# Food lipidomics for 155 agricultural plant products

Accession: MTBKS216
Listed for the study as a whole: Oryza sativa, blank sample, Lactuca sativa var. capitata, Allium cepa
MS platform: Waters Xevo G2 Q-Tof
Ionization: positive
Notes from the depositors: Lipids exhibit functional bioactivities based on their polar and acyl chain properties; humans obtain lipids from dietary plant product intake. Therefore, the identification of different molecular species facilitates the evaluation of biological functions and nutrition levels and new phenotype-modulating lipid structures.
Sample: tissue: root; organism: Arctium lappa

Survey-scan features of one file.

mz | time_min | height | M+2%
392.284 | 8.45 | 5.2e2 | -
129.103 | 8.45 | 4.9e2 | -
575.496 | 8.45 | 3.4e2 | -
864.806 | 8.45 | 2.7e2 | -
891.825 | 8.45 | 6.2e2 | -
851.784 | 8.45 | 5.2e2 | -
853.738 | 8.46 | 4.8e2 | -
183.150 | 8.46 | 2.9e2 | -
207.164 | 8.46 | 3.1e2 | -
169.137 | 8.47 | 6.3e2 | -
712.458 | 8.47 | 5.7e2 | -
823.771 | 8.47 | 4.4e2 | -
151.123 | 8.47 | 3.3e2 | -
1204.329 | 8.47 | 6.3e2 | -
688.511 | 8.47 | 5.1e2 | -
854.744 | 8.47 | 3.7e2 | -
951.823 | 8.47 | 3.1e2 | -
810.773 | 8.47 | 6.4e2 | -
876.783 | 8.47 | 3.7e2 | -
1144.388 | 8.47 | 3.0e2 | -
279.164 | 8.48 | 3.4e2 | -
950.806 | 8.48 | 4.0e2 | -
852.770 | 8.48 | 3.4e2 | -
782.565 | 8.48 | 2.8e2 | -
712.496 | 8.49 | 8.3e2 | -
1143.381 | 8.49 | 4.1e2 | -
851.761 | 8.49 | 3.8e2 | -
188.958 | 8.49 | 8.8e2 | -
691.514 | 8.49 | 5.7e2 | -
876.797 | 8.49 | 5.5e2 | -
964.874 | 8.49 | 2.8e2 | -
1188.972 | 8.50 | 3.4e2 | -
171.153 | 8.50 | 3.2e2 | -
695.456 | 8.50 | 5.6e2 | -
716.519 | 8.50 | 3.8e2 | -
950.813 | 8.50 | 4.8e2 | -
810.758 | 8.51 | 8.9e2 | -
717.439 | 8.51 | 3.5e2 | -
697.480 | 8.51 | 2.7e2 | -
599.505 | 8.52 | 4.1e2 | -
758.575 | 8.52 | 4.0e2 | -
965.855 | 8.52 | 3.1e2 | -
169.132 | 8.52 | 6.6e2 | -
890.821 | 8.52 | 4.1e2 | -
686.632 | 8.52 | 3.9e2 | -
894.538 | 8.52 | 2.8e2 | -
149.939 | 8.53 | 5.1e2 | -
575.509 | 8.53 | 4.5e2 | -
712.497 | 8.53 | 7.1e2 | -
872.578 | 8.53 | 4.0e2 | -
129.102 | 8.54 | 4.7e2 | -
714.477 | 8.54 | 4.0e2 | -
793.506 | 8.54 | 4.3e2 | -
687.649 | 8.54 | 3.2e2 | -
875.793 | 8.54 | 9.5e2 | -
167.033 | 8.55 | 9.3e2 | -
810.751 | 8.55 | 6.3e2 | -
279.158 | 8.55 | 3.3e2 | -
188.961 | 8.56 | 7.8e2 | -
871.596 | 8.56 | 3.9e2 | -
719.465 | 8.56 | 3.6e2 | -
715.508 | 8.56 | 7.1e2 | -
686.645 | 8.56 | 4.9e2 | -
171.146 | 8.56 | 3.2e2 | -
139.124 | 8.56 | 2.9e2 | -
689.484 | 8.56 | 2.9e2 | -
706.645 | 8.57 | 9.2e2 | -
712.489 | 8.57 | 8.4e2 | -
836.767 | 8.57 | 7.0e2 | -
129.104 | 8.57 | 4.2e2 | -
795.502 | 8.57 | 5.4e2 | -
774.663 | 8.57 | 3.9e2 | -
837.755 | 8.57 | 3.3e2 | -
147.934 | 8.57 | 8.2e2 | -
149.016 | 8.57 | 6.9e2 | -
939.808 | 8.57 | 6.1e2 | -
279.163 | 8.57 | 3.1e2 | -
241.204 | 8.58 | 3.4e2 | -
718.636 | 8.58 | 2.9e2 | -
938.822 | 8.58 | 6.6e2 | -
392.288 | 8.58 | 4.7e2 | -
824.784 | 8.58 | 4.5e2 | -
716.516 | 8.59 | 4.6e2 | -
718.622 | 8.60 | 7.0e2 | -
733.667 | 8.60 | 4.8e2 | -
190.959 | 8.60 | 7.7e2 | -
706.663 | 8.60 | 7.4e2 | -
709.586 | 8.60 | 6.2e2 | -
688.491 | 8.60 | 4.6e2 | -
338.344 | 8.60 | 3.4e2 | -
794.523 | 8.60 | 2.8e2 | -
747.670 | 8.60 | 8.1e2 | -
1391.229 | 8.60 | 5.2e2 | -
793.498 | 8.60 | 4.6e2 | -
171.151 | 8.60 | 3.6e2 | -
837.781 | 8.60 | 3.0e2 | -
156.138 | 8.62 | 5.8e2 | -
838.771 | 8.62 | 5.4e2 | -
125.108 | 8.62 | 4.1e2 | -
759.586 | 8.62 | 2.9e2 | -
871.562 | 8.62 | 2.7e2 | -
872.566 | 8.63 | 3.8e2 | -
825.767 | 8.63 | 3.0e2 | -
719.642 | 8.63 | 3.8e2 | -
745.665 | 8.63 | 7.2e2 | -
758.561 | 8.63 | 4.3e2 | -
717.463 | 8.63 | 2.7e2 | -
793.516 | 8.64 | 4.0e2 | -
733.676 | 8.64 | 4.7e2 | -
715.489 | 8.64 | 2.9e2 | -
795.515 | 8.65 | 3.9e2 | -
171.148 | 8.65 | 3.4e2 | -
938.827 | 8.65 | 7.5e2 | -
125.109 | 8.65 | 3.7e2 | -
750.684 | 8.65 | 3.3e2 | -
941.831 | 8.66 | 4.4e2 | -
715.522 | 8.66 | 3.5e2 | -
691.512 | 8.66 | 6.4e2 | -
690.621 | 8.66 | 5.2e2 | -
747.685 | 8.66 | 4.4e2 | -
129.104 | 8.66 | 4.3e2 | -
691.626 | 8.66 | 3.8e2 | -
780.559 | 8.66 | 3.5e2 | -
717.516 | 8.66 | 3.2e2 | -
149.028 | 8.66 | 7.0e2 | -
862.779 | 8.66 | 4.4e2 | -
871.572 | 8.66 | 3.2e2 | -
209.083 | 8.66 | 2.7e2 | -
149.022 | 8.67 | 6.4e2 | -
718.646 | 8.67 | 4.0e2 | -
775.683 | 8.67 | 3.1e2 | -
392.289 | 8.67 | 3.6e2 | -
111.093 | 8.67 | 3.6e2 | -
718.431 | 8.67 | 2.9e2 | -
732.674 | 8.68 | 4.8e2 | -
716.517 | 8.68 | 4.4e2 | -
941.847 | 8.68 | 7.3e2 | -
691.614 | 8.68 | 6.5e2 | -
824.759 | 8.68 | 5.9e2 | -
575.498 | 8.68 | 3.3e2 | -
967.822 | 8.68 | 2.9e2 | -
901.821 | 8.69 | 6.5e2 | -
695.474 | 8.69 | 3.2e2 | -
695.445 | 8.69 | 2.8e2 | -
717.446 | 8.69 | 3.0e2 | -
129.102 | 8.69 | 6.5e2 | -
673.464 | 8.69 | 2.9e2 | -
712.485 | 8.70 | 7.6e2 | -
693.436 | 8.70 | 3.0e2 | -
171.146 | 8.70 | 4.1e2 | -
427.384 | 8.70 | 2.8e2 | -
864.799 | 8.70 | 2.8e2 | -
871.556 | 8.71 | 5.9e2 | -
338.343 | 8.71 | 3.7e2 | -
279.158 | 8.71 | 3.3e2 | -
392.283 | 8.71 | 3.3e2 | -
139.126 | 8.71 | 3.0e2 | -
688.490 | 8.72 | 6.2e2 | -
142.122 | 8.72 | 3.9e2 | -
241.203 | 8.72 | 3.7e2 | -
697.484 | 8.72 | 3.7e2 | -
782.565 | 8.72 | 3.4e2 | -
190.958 | 8.72 | 7.5e2 | -
169.136 | 8.72 | 6.2e2 | -
125.102 | 8.72 | 5.1e2 | -
759.559 | 8.72 | 3.5e2 | -
942.819 | 8.72 | 2.8e2 | -
965.837 | 8.73 | 5.3e2 | -
715.509 | 8.73 | 4.1e2 | -
716.509 | 8.73 | 3.8e2 | -
149.023 | 8.73 | 7.3e2 | -
1279.386 | 8.74 | 3.3e2 | -
713.499 | 8.74 | 9.0e2 | -
673.475 | 8.75 | 3.2e2 | -
151.123 | 8.75 | 3.4e2 | -
964.835 | 8.76 | 6.6e2 | -
691.504 | 8.76 | 4.8e2 | -
393.294 | 8.76 | 4.2e2 | -
139.123 | 8.76 | 4.3e2 | -
871.569 | 8.76 | 4.0e2 | -
188.959 | 8.76 | 7.6e2 | -
169.133 | 8.76 | 6.8e2 | -
183.148 | 8.76 | 3.6e2 | -
129.104 | 8.77 | 3.7e2 | -
966.842 | 8.77 | 2.9e2 | -
338.340 | 8.77 | 2.8e2 | -
128.109 | 8.78 | 2.8e2 | -
691.531 | 8.78 | 2.7e2 | -
279.159 | 8.78 | 3.6e2 | -
409.386 | 8.79 | 7.2e2 | -
695.458 | 8.79 | 4.7e2 | -
850.773 | 8.79 | 7.5e2 | -
691.495 | 8.79 | 4.6e2 | -
1277.362 | 8.79 | 4.3e2 | 95
758.553 | 8.79 | 2.8e2 | -
190.962 | 8.79 | 7.5e2 | -
704.623 | 8.79 | 6.0e2 | -
1276.398 | 8.79 | 2.7e2 | -
125.108 | 8.80 | 3.5e2 | -
716.526 | 8.80 | 4.9e2 | -
